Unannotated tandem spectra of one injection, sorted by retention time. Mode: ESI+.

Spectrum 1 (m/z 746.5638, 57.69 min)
strong (>30%): 184.047 605.690
medium (5-30%): 603.726 604.742
weak (<5%): 185.061

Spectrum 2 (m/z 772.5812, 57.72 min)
strong (>30%): 184.012 630.743 631.689
medium (5-30%): 629.668
weak (<5%): 184.940 603.651 712.651 713.650 729.634

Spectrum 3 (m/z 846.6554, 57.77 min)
strong (>30%): 184.073 705.579
medium (5-30%): 146.982 661.604 663.532
weak (<5%): 408.811 504.349 641.545 768.381 787.529

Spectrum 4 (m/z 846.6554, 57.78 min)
strong (>30%): 661.711 705.632 787.578
medium (5-30%): 184.056 660.707 663.645 788.649
weak (<5%): 782.750 808.760 809.772

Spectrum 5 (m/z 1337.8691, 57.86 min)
strong (>30%): 630.781 782.512 786.827 954.926 971.646 972.552 1055.756 1116.963 1175.876 1320.070

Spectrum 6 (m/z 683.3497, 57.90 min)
strong (>30%): 309.321 340.099 666.251
medium (5-30%): 291.259 664.924

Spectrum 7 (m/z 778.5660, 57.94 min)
strong (>30%): 386.321 390.307 392.329 393.318 394.299 760.642
medium (5-30%): 385.294 387.303 389.359 759.695

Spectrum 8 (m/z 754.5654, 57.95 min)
strong (>30%): 164.008 184.073 389.305 390.308 391.312 591.535 613.515 711.492
medium (5-30%): 146.982 571.466

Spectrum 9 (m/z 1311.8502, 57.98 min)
strong (>30%): 760.810 768.585 786.882 928.855 1027.763 1090.871 1108.924 1294.219
medium (5-30%): 946.910 971.743

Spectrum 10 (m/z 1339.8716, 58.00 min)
strong (>30%): 760.703 786.823 787.794 956.154 1119.105 1137.015 1321.904
medium (5-30%): 631.318 957.137 971.828

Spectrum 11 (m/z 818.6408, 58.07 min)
strong (>30%): 183.999 633.674
medium (5-30%): 504.381 676.808 677.670 759.588 760.693 775.643
weak (<5%): 505.467 552.401

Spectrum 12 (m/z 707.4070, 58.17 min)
strong (>30%): 184.007 322.005 351.351 690.284
medium (5-30%): 333.340
weak (<5%): 185.090 688.761

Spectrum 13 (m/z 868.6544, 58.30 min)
strong (>30%): 184.073 685.416
medium (5-30%): 504.346 683.596 727.565
weak (<5%): 165.992 339.224 481.162 520.055 691.014

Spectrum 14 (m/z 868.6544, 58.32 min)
strong (>30%): 683.753
medium (5-30%): 504.393 685.569 808.826 809.658 810.751
weak (<5%): 586.430 783.828 850.879

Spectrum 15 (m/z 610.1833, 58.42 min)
strong (>30%): 355.070
medium (5-30%): 149.045 221.084 239.095 266.999 281.051 285.010 299.062 400.985 415.037

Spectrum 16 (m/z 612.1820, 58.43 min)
strong (>30%): 221.085 355.070 356.071 357.068
medium (5-30%): 149.045 281.051 285.010 287.007 299.062 402.982

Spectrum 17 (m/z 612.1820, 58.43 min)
strong (>30%): 355.122 356.142 357.112
medium (5-30%): 579.253
weak (<5%): 221.072 281.069 283.066 371.165 373.174 595.240

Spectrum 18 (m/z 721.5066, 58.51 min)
strong (>30%): 184.073
medium (5-30%): 185.077 186.078 551.328 607.391
weak (<5%): 266.284 266.989 319.686 333.304 702.156

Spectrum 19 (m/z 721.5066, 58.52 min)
strong (>30%): 184.058 580.792
medium (5-30%): 185.055 186.098 578.721 597.840 663.638 703.848 704.851
weak (<5%): 527.945

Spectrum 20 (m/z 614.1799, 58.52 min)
strong (>30%): 357.122 358.134 359.132
medium (5-30%): 355.140 356.160 373.169 581.206 597.244
weak (<5%): 223.087 283.104

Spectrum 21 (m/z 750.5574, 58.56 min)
strong (>30%): 184.073 707.502
medium (5-30%): 146.982 164.008 185.077 186.079 361.273 387.289 587.543 609.515

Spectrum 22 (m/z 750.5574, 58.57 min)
strong (>30%): 184.059 364.271 390.333 707.550
medium (5-30%): 387.339 392.344 625.641 626.582 663.662 732.607

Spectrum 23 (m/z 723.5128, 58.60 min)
strong (>30%): 599.543 664.551
medium (5-30%): 577.567 663.538
weak (<5%): 625.748 705.745

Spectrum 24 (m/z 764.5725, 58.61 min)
strong (>30%): 102.128 184.073
medium (5-30%): 185.077 186.078 236.237 264.269 387.289

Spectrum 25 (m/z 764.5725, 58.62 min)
strong (>30%): 183.991 185.035 186.001 264.249 378.279 387.342 584.660
medium (5-30%): 236.198 602.739 746.789

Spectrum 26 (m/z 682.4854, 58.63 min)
strong (>30%): 664.564 665.617
medium (5-30%): 256.248 411.425 441.463 478.428 535.523 536.578 562.470 584.607

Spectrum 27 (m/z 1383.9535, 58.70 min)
strong (>30%): 1020.963 1182.963
medium (5-30%): 625.443 730.683 790.846 937.760 959.961 1296.434 1330.534 1336.879

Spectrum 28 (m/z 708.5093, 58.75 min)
strong (>30%): 496.269 551.328 552.332 608.395
medium (5-30%): 495.266 607.391 664.457
weak (<5%): 439.198 440.206

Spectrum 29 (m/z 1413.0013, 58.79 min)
strong (>30%): 512.676 1049.311 1153.998 1208.735 1335.477 1370.337 1377.173 1390.492 1395.699
medium (5-30%): 1339.395

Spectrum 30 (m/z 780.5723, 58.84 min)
strong (>30%): 388.340 392.385 393.384 394.364 639.686
medium (5-30%): 387.372 389.380 391.386 721.635 762.691

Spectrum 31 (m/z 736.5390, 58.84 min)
strong (>30%): 184.073
medium (5-30%): 185.077 186.078 294.315 295.319
weak (<5%): 296.322

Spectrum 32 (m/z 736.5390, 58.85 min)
strong (>30%): 183.998 663.515
medium (5-30%): 184.971 186.050 294.286 295.293 296.339

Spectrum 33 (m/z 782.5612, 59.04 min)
strong (>30%): 146.982 184.073
medium (5-30%): 577.519 599.501 723.494
weak (<5%): 125.000 782.566

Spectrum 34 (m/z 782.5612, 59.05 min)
strong (>30%): 723.622
medium (5-30%): 184.034 599.664 641.725

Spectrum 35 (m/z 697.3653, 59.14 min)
strong (>30%): 323.319 680.280
medium (5-30%): 305.312 340.008
weak (<5%): 678.687

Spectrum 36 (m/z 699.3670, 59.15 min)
strong (>30%): 323.346 324.360 325.320 681.597 682.402
medium (5-30%): 305.315 307.323 340.017 341.015 342.078

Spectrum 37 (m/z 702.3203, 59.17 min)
strong (>30%): 364.274
medium (5-30%): 339.305 390.319 392.319 684.622
weak (<5%): 311.290 364.890

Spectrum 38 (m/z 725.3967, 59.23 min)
strong (>30%): 364.320 365.329 600.642 601.744 627.742 666.608 681.618 682.680
medium (5-30%): 361.381 707.684

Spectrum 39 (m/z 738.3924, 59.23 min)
strong (>30%): 146.982 184.073 185.077 186.077 361.274 695.499
medium (5-30%): 120.966 164.009 441.241 597.523

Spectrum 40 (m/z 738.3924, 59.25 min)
strong (>30%): 378.362 614.689 695.638
medium (5-30%): 184.076 185.142 361.329 597.694 613.729 679.657 720.824

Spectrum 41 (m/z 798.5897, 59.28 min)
strong (>30%): 184.014 657.710
medium (5-30%): 655.722 656.737 738.655 739.616 755.611
weak (<5%): 185.018 614.669

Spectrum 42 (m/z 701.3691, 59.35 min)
strong (>30%): 325.378 683.727 684.439
medium (5-30%): 184.152 323.389 342.066 343.071 584.673 641.710 682.848

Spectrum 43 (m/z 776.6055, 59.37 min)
strong (>30%): 184.029 733.654
medium (5-30%): 185.030 186.024 385.408 392.364 635.784 651.685 652.679 732.675

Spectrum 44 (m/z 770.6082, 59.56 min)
strong (>30%): 184.048 629.706 726.660
medium (5-30%): 628.767 711.654 725.845 727.645
weak (<5%): 646.727

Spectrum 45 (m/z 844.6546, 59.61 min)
strong (>30%): 659.649
medium (5-30%): 184.012 785.669 786.668
weak (<5%): 703.628 784.768 801.677

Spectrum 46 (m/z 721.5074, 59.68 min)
strong (>30%): 184.073 371.047
medium (5-30%): 125.000 185.077 186.078
weak (<5%): 340.005

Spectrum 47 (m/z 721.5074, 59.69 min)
strong (>30%): 184.003 371.053
medium (5-30%): 185.000 580.605
weak (<5%): 579.640

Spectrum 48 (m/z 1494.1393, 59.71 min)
strong (>30%): 605.611 606.605 734.546 746.567 747.744 748.773 760.692
medium (5-30%): 607.632 719.753 775.650

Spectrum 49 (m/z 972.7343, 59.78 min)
strong (>30%): 630.745 954.850
medium (5-30%): 648.694
weak (<5%): 792.788

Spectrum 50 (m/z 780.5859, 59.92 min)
strong (>30%): 184.074 387.290 388.293 389.296 391.321 639.572
medium (5-30%): 264.269 265.272 392.292 393.296

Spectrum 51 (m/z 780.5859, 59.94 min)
strong (>30%): 392.358 393.340 394.340 639.665
medium (5-30%): 387.355 388.357 389.369 390.327 721.599 762.691

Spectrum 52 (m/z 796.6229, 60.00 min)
strong (>30%): 184.019 655.665 737.585
medium (5-30%): 613.604
weak (<5%): 184.966

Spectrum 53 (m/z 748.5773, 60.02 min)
strong (>30%): 184.028 607.638
medium (5-30%): 605.689 606.673
weak (<5%): 185.002

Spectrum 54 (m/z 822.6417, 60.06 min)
strong (>30%): 183.975 681.664 763.561
medium (5-30%): 639.612

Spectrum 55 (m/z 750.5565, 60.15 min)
strong (>30%): 184.073
medium (5-30%): 146.982 185.077 186.078
weak (<5%): 125.000

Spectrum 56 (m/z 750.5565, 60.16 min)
strong (>30%): 184.011 184.982 364.284 387.359 390.327 609.645 626.649 707.620 732.670
medium (5-30%): 607.659

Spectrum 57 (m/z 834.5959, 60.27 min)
strong (>30%): 146.982 184.073 651.530 775.519
medium (5-30%): 629.550 834.595

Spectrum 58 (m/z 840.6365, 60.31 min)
strong (>30%): 184.016 655.673
medium (5-30%): 185.059 186.017 717.726 753.783 781.684
weak (<5%): 780.918 782.830 822.750

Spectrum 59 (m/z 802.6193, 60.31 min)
strong (>30%): 184.073 759.527
medium (5-30%): 120.966 164.008 185.077 639.569 661.551 758.516
weak (<5%): 186.078 412.257

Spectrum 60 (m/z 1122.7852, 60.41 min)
strong (>30%): 618.672 1104.855
medium (5-30%): 636.680 780.865 942.763 960.797
weak (<5%): 600.727 798.639

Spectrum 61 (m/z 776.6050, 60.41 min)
strong (>30%): 184.073 733.513
medium (5-30%): 120.966 164.008 185.077 186.078 613.556 635.537
weak (<5%): 386.243 493.268

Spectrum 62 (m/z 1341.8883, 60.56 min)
strong (>30%): 633.780 774.932 1138.943 1324.013
medium (5-30%): 632.913 854.050 855.880 959.077 972.628 976.953

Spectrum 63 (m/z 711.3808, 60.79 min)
strong (>30%): 337.329 694.428
medium (5-30%): 319.330 340.027 564.632 565.648 586.703 587.684 693.563
weak (<5%): 563.940

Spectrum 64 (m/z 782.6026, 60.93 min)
strong (>30%): 390.388 392.387 393.361 394.335 641.719 723.621
medium (5-30%): 389.418 391.413 722.752 764.726

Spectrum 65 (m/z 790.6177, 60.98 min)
strong (>30%): 184.059 605.677
medium (5-30%): 185.036 186.082
weak (<5%): 747.697

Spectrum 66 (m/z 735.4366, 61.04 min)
strong (>30%): 183.979 380.394 719.322
medium (5-30%): 185.007 322.015 361.385 379.367 589.619 611.707 612.691

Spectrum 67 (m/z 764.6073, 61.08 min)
strong (>30%): 183.978
medium (5-30%): 184.964 185.971
weak (<5%): 294.342 295.268

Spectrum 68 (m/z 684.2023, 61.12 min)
strong (>30%): 149.045 221.085 225.043 341.018 355.071 359.029 429.089
medium (5-30%): 239.095 281.051 285.010

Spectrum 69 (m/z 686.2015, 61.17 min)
strong (>30%): 149.045 221.084 225.043 341.018 343.016 355.070 357.068 359.029 361.026 431.087

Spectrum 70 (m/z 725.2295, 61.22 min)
strong (>30%): 146.982 184.073 185.077 186.078 542.491
medium (5-30%): 187.082 361.270 579.535 601.522 666.486

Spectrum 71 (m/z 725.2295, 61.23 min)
strong (>30%): 364.284 601.645 666.564
medium (5-30%): 361.351 365.326 579.658 600.711 627.653 706.680 707.665

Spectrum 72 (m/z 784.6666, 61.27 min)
strong (>30%): 184.073
medium (5-30%): 146.982 579.534 601.516 725.507
weak (<5%): 264.269

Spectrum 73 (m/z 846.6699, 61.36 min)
strong (>30%): 661.669 787.646
medium (5-30%): 183.991 705.697 723.604 786.616 788.708 803.693
weak (<5%): 464.472 828.856

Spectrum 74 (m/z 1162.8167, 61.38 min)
strong (>30%): 658.855 676.933 789.079 802.595 882.542 999.907 1000.898 1029.368 1144.960 1154.309

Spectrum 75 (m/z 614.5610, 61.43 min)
strong (>30%): 264.277 579.667 596.730 597.651
medium (5-30%): 313.320 314.330 315.327 340.365 341.367 595.783

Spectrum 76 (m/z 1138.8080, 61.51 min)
strong (>30%): 634.667 1120.861
medium (5-30%): 632.710 633.713 796.764 958.800 976.874
weak (<5%): 652.762 957.820 975.659

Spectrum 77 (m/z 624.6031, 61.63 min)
strong (>30%): 149.045 221.084 225.043 239.095 281.051
medium (5-30%): 167.055 207.033 283.264 297.278 299.062

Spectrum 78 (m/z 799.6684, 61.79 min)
strong (>30%): 184.021 658.701
medium (5-30%): 781.771
weak (<5%): 184.949 657.720

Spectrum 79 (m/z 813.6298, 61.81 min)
strong (>30%): 184.027 753.660
medium (5-30%): 184.987 629.719 752.691 754.706 794.871
weak (<5%): 628.660 795.814

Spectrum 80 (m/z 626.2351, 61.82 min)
strong (>30%): 149.045 221.084 223.081 225.043 239.095 295.103 297.101
medium (5-30%): 222.085 227.039 371.121

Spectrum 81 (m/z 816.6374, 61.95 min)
strong (>30%): 183.991
medium (5-30%): 184.991 185.993 631.673 757.636
weak (<5%): 773.696 798.887

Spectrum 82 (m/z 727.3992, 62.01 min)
strong (>30%): 351.379 710.493
medium (5-30%): 340.139 341.156 342.132 709.652
weak (<5%): 708.121 708.854

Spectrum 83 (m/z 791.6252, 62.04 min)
strong (>30%): 184.074
medium (5-30%): 185.077 186.078
weak (<5%): 125.000

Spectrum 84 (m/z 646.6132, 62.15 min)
strong (>30%): 629.717
medium (5-30%): 555.617 573.617
weak (<5%): 611.788 630.625

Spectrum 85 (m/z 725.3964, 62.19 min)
strong (>30%): 351.338 708.338
medium (5-30%): 333.353 340.007 706.893

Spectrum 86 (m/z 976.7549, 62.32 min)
strong (>30%): 634.809 958.810
medium (5-30%): 632.686 633.768 652.850
weak (<5%): 796.875

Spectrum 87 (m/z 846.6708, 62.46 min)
strong (>30%): 184.073 846.678
weak (<5%): 125.000 146.982 787.554

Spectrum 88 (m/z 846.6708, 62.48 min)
strong (>30%): 661.718
medium (5-30%): 184.093 787.688 788.742
weak (<5%): 786.687 803.705

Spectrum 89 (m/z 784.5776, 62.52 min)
strong (>30%): 725.567
medium (5-30%): 184.000 392.333 393.352 601.599 643.692 724.635
weak (<5%): 394.314 483.400

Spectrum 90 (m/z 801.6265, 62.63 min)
strong (>30%): 660.706
medium (5-30%): 184.004 659.738
weak (<5%): 184.993 783.773

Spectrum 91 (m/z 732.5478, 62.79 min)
strong (>30%): 184.008 591.661
medium (5-30%): 392.350 393.360 394.336 714.720

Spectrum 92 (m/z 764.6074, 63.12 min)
strong (>30%): 184.073
medium (5-30%): 185.077 186.078 294.315
weak (<5%): 640.596 764.597

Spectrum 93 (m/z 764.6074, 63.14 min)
strong (>30%): 183.981
medium (5-30%): 184.966 185.970 294.242 579.655 623.566 639.793 640.682
weak (<5%): 746.586

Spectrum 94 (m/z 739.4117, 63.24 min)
strong (>30%): 347.421 365.439 722.494
medium (5-30%): 340.050 721.764
weak (<5%): 370.451 720.677

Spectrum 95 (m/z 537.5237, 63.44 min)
strong (>30%): 225.189 281.253 297.289 519.833
medium (5-30%): 141.034 155.060 169.173 239.184 299.365 504.146

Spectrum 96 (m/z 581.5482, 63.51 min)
strong (>30%): 313.269 563.583
medium (5-30%): 239.175 240.192 257.206 267.244 268.238
weak (<5%): 123.134 137.040 249.230

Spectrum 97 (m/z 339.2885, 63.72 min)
strong (>30%): 247.234 265.259
medium (5-30%): 95.133 109.082 111.087 121.001 135.104 163.130 321.325 322.297

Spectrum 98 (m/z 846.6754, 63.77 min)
strong (>30%): 183.988 661.696 787.625
medium (5-30%): 550.521 630.808 788.811 837.187 837.859
weak (<5%): 816.941 828.812

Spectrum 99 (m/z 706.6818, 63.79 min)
strong (>30%): 184.031 630.748 648.740
medium (5-30%): 565.745 579.459 580.567 688.782 689.683
weak (<5%): 650.236

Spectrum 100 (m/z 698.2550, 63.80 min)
strong (>30%): 149.045 221.084 225.043 239.095 281.051 295.103 299.062
medium (5-30%): 147.066 207.032 369.122

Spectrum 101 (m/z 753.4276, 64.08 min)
strong (>30%): 361.370 379.346
medium (5-30%): 339.995 628.661 735.321 736.371
weak (<5%): 392.336

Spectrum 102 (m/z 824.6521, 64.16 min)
strong (>30%): 183.983 765.635
medium (5-30%): 184.930 641.608 683.653
weak (<5%): 764.677

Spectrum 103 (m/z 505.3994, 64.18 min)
strong (>30%): 487.492
medium (5-30%): 193.201 379.454 445.472 446.384 447.494 486.590 488.453 496.202 497.206

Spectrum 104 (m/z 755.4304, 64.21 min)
strong (>30%): 361.431 379.430 380.437 381.420 738.651
medium (5-30%): 340.014 341.151 342.112 362.449 738.000

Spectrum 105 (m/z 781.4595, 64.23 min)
strong (>30%): 392.336 721.598 722.702 737.684 738.700
medium (5-30%): 389.375 393.424 420.410 597.658 763.785

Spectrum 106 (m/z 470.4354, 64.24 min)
strong (>30%): 270.233 338.378

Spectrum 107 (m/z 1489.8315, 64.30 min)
strong (>30%): 730.741 744.671 772.687 787.752 858.692 1066.096 1338.379 1471.645
medium (5-30%): 770.846 865.601

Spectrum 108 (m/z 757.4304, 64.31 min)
strong (>30%): 184.103 697.706 698.613
medium (5-30%): 573.576 574.642 616.824 640.873 738.853 739.731 740.547

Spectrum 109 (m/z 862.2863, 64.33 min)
strong (>30%): 146.982 184.073 237.079 678.615 679.635 802.610
medium (5-30%): 483.946 657.579 679.544 803.628

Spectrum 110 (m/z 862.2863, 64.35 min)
strong (>30%): 237.045 802.763 803.716
medium (5-30%): 311.123 678.788 679.696
weak (<5%): 207.034 355.149 371.181 484.053

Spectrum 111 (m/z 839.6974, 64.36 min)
strong (>30%): 183.964
medium (5-30%): 779.736 780.733 792.690 821.776
weak (<5%): 184.848 762.643

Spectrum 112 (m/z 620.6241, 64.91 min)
strong (>30%): 602.729
medium (5-30%): 250.253 251.250 252.241 264.275 265.264 266.261 590.724 601.734
weak (<5%): 603.542

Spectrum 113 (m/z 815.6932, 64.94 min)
strong (>30%): 183.997
medium (5-30%): 184.995 797.780
weak (<5%): 185.964

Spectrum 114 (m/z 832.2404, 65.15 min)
strong (>30%): 149.045 221.084 225.043 281.051 285.010 299.062 341.018 344.977 355.070 359.029

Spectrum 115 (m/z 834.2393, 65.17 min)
strong (>30%): 184.074 221.085 281.051 299.062 355.070 356.071 357.068
medium (5-30%): 149.045 239.095 417.035

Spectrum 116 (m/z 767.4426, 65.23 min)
strong (>30%): 393.403
medium (5-30%): 339.971 375.430 626.680 707.569 749.822 750.517
weak (<5%): 183.954 669.691 708.592

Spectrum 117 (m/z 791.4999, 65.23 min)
strong (>30%): 184.073
medium (5-30%): 185.077 186.078 322.014
weak (<5%): 125.000

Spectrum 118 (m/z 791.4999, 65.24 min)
strong (>30%): 184.039 435.506
medium (5-30%): 185.037 186.010 321.985 606.677 772.811 774.016 774.631
weak (<5%): 605.698

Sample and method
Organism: Homo sapiens
Acquired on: LTQ Orbitrap Velos
Preparation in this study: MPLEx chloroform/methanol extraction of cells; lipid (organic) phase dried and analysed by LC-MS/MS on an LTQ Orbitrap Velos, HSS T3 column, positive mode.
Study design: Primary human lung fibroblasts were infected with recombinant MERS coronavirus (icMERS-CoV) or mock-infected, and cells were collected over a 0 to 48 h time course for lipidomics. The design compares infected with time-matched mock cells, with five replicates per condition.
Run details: method: lipidomics LC-MS/MS, positive mode, HSS T3, LTQ Orbitrap Velos; treatment: mock infection (no virus); material: primary lung fibroblasts; time: 48 h
Title: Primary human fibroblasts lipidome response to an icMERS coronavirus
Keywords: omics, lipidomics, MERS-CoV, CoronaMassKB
